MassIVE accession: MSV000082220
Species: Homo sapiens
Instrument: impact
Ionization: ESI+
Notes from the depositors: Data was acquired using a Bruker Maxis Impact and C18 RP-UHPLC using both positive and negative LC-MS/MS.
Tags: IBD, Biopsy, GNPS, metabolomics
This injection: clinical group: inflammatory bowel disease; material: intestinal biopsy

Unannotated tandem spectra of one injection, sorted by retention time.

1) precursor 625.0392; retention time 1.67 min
-----
393.9736, 22
455.9904, 20
475.9978, 26
477.9920, 44
540.0096, 109
558.0210, 41
622.0333, 999
623.0365, 173
-----

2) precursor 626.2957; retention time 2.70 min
-----
456.9930, 21
476.9997, 22
477.9949, 33
478.9950, 38
540.0077, 31
541.0133, 105
559.0244, 42
622.0352, 53
623.0377, 999
624.0386, 281
-----

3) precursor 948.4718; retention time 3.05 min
-----
129.1030, 55
133.0616, 82
187.0740, 80
227.0685, 363
245.0787, 278
258.1118, 88
288.1215, 213
301.1526, 102
316.1162, 999
317.1198, 142
387.1548, 753
388.1582, 154
486.2231, 110
948.4735, 153
-----

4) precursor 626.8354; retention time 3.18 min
-----
110.0730, 43
136.0754, 77
201.1270, 40
237.1250, 428
238.1291, 69
265.1197, 115
280.1408, 58
334.1437, 72
415.9784, 54
541.0140, 107
542.0135, 62
623.0353, 528
624.0388, 999
625.0325, 135
-----

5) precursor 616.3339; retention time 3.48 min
-----
86.0986, 88
129.1040, 224
173.1331, 102
201.1280, 85
289.9384, 114
290.9295, 119
393.9728, 287
413.9808, 115
415.9727, 158
455.9942, 191
475.9942, 293
477.9929, 379
540.0104, 999
558.0184, 492
-----

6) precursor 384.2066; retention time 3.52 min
-----
384.2079, 999
384.7060, 548
-----

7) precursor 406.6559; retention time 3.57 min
-----
403.7124, 999
-----

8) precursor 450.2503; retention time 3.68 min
-----
89.0613, 34
133.0852, 40
177.1136, 30
240.1147, 24
277.1010, 35
321.1277, 19
425.2215, 20
425.7232, 17
447.2409, 161
447.7404, 143
448.2418, 32
450.2478, 999
-----

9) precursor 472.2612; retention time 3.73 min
-----
89.0606, 25
133.0881, 19
145.0205, 15
177.1120, 18
221.1440, 20
251.0797, 15
262.1263, 13
277.0974, 28
447.2376, 17
469.2530, 157
469.7505, 95
470.2558, 46
472.2613, 999
-----

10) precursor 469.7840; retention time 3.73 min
-----
89.0607, 865
120.0811, 450
133.0850, 999
144.0780, 811
177.1136, 648
251.0814, 623
277.0963, 391
447.2397, 687
447.7375, 405
-----

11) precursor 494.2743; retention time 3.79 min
-----
89.0591, 30
133.0848, 46
144.0800, 30
177.1139, 19
221.1375, 23
251.0826, 19
491.2648, 138
491.7655, 88
492.2686, 45
494.2741, 999
-----

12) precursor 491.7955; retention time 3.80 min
-----
89.0584, 968
133.0863, 999
-----

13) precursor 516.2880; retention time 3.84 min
-----
89.0631, 32
120.0805, 25
133.0885, 26
513.2732, 77
513.7795, 92
514.2837, 26
516.2887, 999
-----

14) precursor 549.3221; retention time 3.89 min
-----
89.0613, 451
102.0680, 63
133.0874, 999
144.0793, 300
166.0928, 204
177.1134, 384
221.1408, 107
437.2400, 63
-----

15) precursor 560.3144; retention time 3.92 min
-----
89.0624, 56
102.0687, 37
124.0823, 71
133.0864, 141
146.0972, 43
177.1118, 34
557.3104, 87
557.8005, 47
558.3068, 33
560.3137, 999
-----

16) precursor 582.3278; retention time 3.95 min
-----
89.0617, 29
129.1020, 14
133.0860, 39
144.0772, 24
166.0931, 15
177.1167, 23
188.1017, 8
558.0195, 9
579.3181, 56
579.8207, 45
580.3189, 21
582.3270, 999
-----

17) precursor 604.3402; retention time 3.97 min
-----
89.0613, 13
133.0866, 40
134.0883, 6
144.0785, 19
166.0925, 15
177.1139, 16
188.1016, 8
221.1434, 9
601.3315, 54
601.8305, 28
602.3421, 16
602.8332, 7
604.3400, 999
-----

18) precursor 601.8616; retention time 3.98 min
-----
89.0614, 497
110.0737, 318
133.0872, 999
134.0927, 230
144.0798, 568
155.0982, 237
166.0915, 563
177.1139, 403
178.1173, 216
-----

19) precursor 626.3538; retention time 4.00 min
-----
133.0873, 29
144.0786, 31
393.9735, 30
456.9955, 30
476.9984, 31
478.9961, 42
541.0145, 97
559.0251, 50
622.0330, 45
623.0369, 999
623.3439, 67
623.8458, 30
624.0400, 248
626.3538, 862
-----

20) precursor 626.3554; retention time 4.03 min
-----
133.0871, 54
456.9952, 21
477.0010, 28
477.9935, 31
478.9942, 33
540.0093, 34
541.0126, 87
542.0122, 32
559.0239, 43
622.0370, 45
623.0367, 999
623.3473, 27
624.0380, 259
626.3538, 298
-----

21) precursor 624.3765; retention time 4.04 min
-----
393.9740, 22
475.9981, 24
477.9926, 39
540.0101, 109
558.0207, 39
622.0341, 999
-----

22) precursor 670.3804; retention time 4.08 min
-----
89.0613, 28
129.1048, 21
133.0871, 41
144.0791, 39
166.0938, 22
177.1141, 42
188.1033, 13
210.1182, 20
602.0305, 10
622.0347, 17
667.3730, 54
667.8710, 47
668.3716, 15
670.3797, 999
-----

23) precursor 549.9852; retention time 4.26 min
-----
80.0538, 100
89.0617, 539
102.0687, 296
124.0828, 259
133.0872, 999
134.0910, 186
137.0650, 90
144.0795, 287
146.0952, 112
155.1006, 104
166.0923, 244
177.1136, 527
196.0909, 99
221.1375, 103
-----

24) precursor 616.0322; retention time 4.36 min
-----
80.0561, 113
89.0613, 527
102.0686, 344
124.0825, 350
133.0874, 999
144.0784, 430
146.0952, 200
166.0915, 205
177.1144, 399
188.1056, 95
221.1417, 177
540.0107, 106
614.0087, 196
614.3447, 231
-----

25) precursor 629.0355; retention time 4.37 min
-----
80.0573, 57
89.0614, 370
102.0691, 198
124.0827, 216
133.0867, 999
144.0787, 475
146.0949, 136
155.1009, 86
166.0911, 348
177.1139, 553
188.1046, 153
210.1186, 78
221.1414, 169
613.3477, 61
-----

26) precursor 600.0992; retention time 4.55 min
-----
80.0557, 144
87.0460, 98
89.0613, 523
102.0689, 259
124.0817, 470
133.0874, 999
144.0788, 266
146.0957, 173
155.0995, 111
166.0916, 153
177.1138, 453
188.1060, 77
221.1415, 93
600.0904, 262
-----

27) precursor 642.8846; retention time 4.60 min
-----
73.0307, 93
80.0561, 144
87.0461, 92
89.0613, 563
102.0691, 369
124.0819, 452
133.0873, 999
144.0792, 174
146.0953, 207
155.1012, 111
166.0917, 131
177.1142, 423
188.1065, 78
221.1408, 117
-----

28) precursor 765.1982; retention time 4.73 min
-----
80.0563, 101
87.0457, 102
89.0613, 452
102.0691, 315
124.0822, 444
133.0874, 999
144.0785, 149
146.0952, 255
155.1008, 163
166.0921, 135
177.1144, 508
188.1051, 85
221.1407, 120
765.1913, 164
-----

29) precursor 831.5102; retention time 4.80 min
-----
80.0563, 90
87.0456, 130
89.0613, 445
102.0692, 357
124.0820, 407
131.0706, 77
133.0872, 999
144.0787, 105
146.0956, 252
155.1006, 136
166.0924, 80
168.1087, 99
177.1138, 415
221.1409, 96
-----

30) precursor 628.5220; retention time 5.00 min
-----
89.0617, 448
102.0685, 285
124.0824, 460
131.0641, 109
133.0872, 999
144.0772, 339
146.0960, 163
166.0911, 187
168.1091, 167
177.1149, 524
204.0722, 95
210.1202, 110
221.1425, 108
625.0364, 98
-----

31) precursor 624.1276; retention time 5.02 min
-----
475.9969, 21
477.9929, 40
540.0101, 107
558.0206, 36
622.0341, 999
-----

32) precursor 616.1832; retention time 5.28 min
-----
289.9482, 20
353.9569, 18
393.9730, 54
413.9800, 32
455.9936, 28
477.9949, 77
498.1417, 20
540.0118, 120
555.1744, 31
557.1679, 328
558.0222, 47
558.1752, 162
614.1910, 61
616.1816, 999
-----

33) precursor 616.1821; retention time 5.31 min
-----
133.0869, 30
331.9550, 27
351.9646, 25
393.9743, 44
413.9837, 22
455.9918, 35
475.9975, 26
477.9893, 44
540.0107, 110
557.1674, 315
558.0175, 45
558.1694, 143
614.1846, 76
616.1816, 999
-----

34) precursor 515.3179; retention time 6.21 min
-----
104.1094, 439
146.9854, 205
184.0759, 101
240.1015, 43
313.2123, 45
313.2778, 189
415.2325, 44
459.2540, 999
460.2553, 188
478.3309, 74
-----

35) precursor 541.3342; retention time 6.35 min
-----
86.0991, 34
104.1086, 343
146.9834, 216
184.0769, 47
240.1014, 46
339.2927, 213
475.2138, 43
485.2675, 999
486.2717, 140
504.2820, 38
504.3515, 93
511.7940, 36
512.2978, 47
541.3302, 46
-----

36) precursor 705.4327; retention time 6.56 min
-----
133.0876, 150
146.0979, 57
166.0858, 53
247.2104, 53
644.0193, 60
702.4233, 105
705.4296, 999
-----

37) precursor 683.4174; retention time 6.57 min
-----
89.0607, 61
104.1090, 55
124.0831, 66
133.0880, 107
177.1170, 67
247.2106, 62
680.9048, 55
683.4115, 999
-----

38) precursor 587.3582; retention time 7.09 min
-----
87.0458, 48
121.0662, 114
144.0796, 64
163.0764, 155
177.1281, 999
178.1330, 81
207.1030, 298
219.1376, 131
263.1654, 247
264.1696, 95
-----

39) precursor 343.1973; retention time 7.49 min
-----
105.0046, 23
123.0109, 25
128.9867, 30
151.0075, 23
165.0238, 42
183.0355, 47
189.0470, 25
197.0526, 22
211.0636, 20
223.0645, 33
263.1013, 27
267.1335, 18
325.1829, 22
343.1977, 999
-----

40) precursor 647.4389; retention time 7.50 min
-----
343.1978, 999
344.2010, 219
345.2048, 31
361.2070, 218
362.2094, 51
-----

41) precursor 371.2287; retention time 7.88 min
-----
110.9766, 62
217.0780, 53
239.0974, 49
371.2295, 999
-----

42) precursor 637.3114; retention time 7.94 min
-----
147.1197, 95
239.0483, 67
295.1127, 39
337.0247, 286
338.0337, 69
393.0876, 345
394.0906, 98
469.1213, 81
525.1812, 334
526.1880, 74
581.2479, 999
582.2531, 464
583.2527, 91
637.3108, 331
-----

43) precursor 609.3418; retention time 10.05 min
-----
608.4234, 50
609.3474, 999
-----

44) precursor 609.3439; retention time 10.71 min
-----
184.8903, 23
582.3290, 24
607.3268, 25
609.3438, 999
-----

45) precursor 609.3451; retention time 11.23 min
-----
90.9774, 22
158.9668, 28
216.9227, 44
218.9208, 31
609.3446, 999
-----

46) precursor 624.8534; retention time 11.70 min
-----
158.9663, 27
216.9225, 42
226.9540, 41
393.9731, 35
455.9964, 27
475.9979, 24
477.9928, 26
540.0087, 101
558.0229, 54
622.0333, 999
623.0361, 182
-----

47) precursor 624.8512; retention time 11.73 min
-----
158.9649, 47
216.9240, 44
218.9220, 23
226.9525, 75
393.9684, 24
413.9789, 25
415.9785, 24
475.9947, 38
477.9940, 42
540.0087, 120
558.0188, 38
622.0338, 999
623.0371, 159
-----

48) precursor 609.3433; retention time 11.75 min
-----
132.9886, 21
135.0036, 21
158.9614, 31
283.2614, 20
607.3320, 26
609.3433, 999
-----

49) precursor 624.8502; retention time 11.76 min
-----
90.9771, 23
158.9654, 41
216.9235, 50
226.9532, 57
393.9721, 32
415.9767, 23
455.9948, 22
475.9994, 30
477.9937, 46
540.0097, 112
558.0245, 29
622.0334, 999
623.0371, 200
-----

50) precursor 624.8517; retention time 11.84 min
-----
158.9654, 29
216.9239, 54
226.9539, 70
455.9927, 30
475.9972, 23
477.9941, 49
540.0068, 118
558.0200, 36
622.0337, 999
623.0356, 149
-----

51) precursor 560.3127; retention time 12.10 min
-----
158.9659, 69
184.8889, 68
226.9543, 37
494.2690, 41
560.3134, 999
-----

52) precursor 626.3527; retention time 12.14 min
-----
158.9658, 67
216.9234, 55
226.9526, 70
541.0159, 50
581.3186, 114
581.6560, 89
581.9862, 57
601.3431, 80
622.0325, 52
623.0374, 735
624.0353, 152
624.6784, 71
624.8395, 59
626.3539, 999
-----

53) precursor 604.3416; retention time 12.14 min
-----
557.3155, 264
557.6479, 253
557.9818, 150
581.6575, 130
584.8283, 72
585.3242, 76
586.6569, 97
601.3386, 831
601.6720, 999
602.0088, 440
602.3436, 215
602.6762, 78
602.8267, 103
604.3388, 498
-----
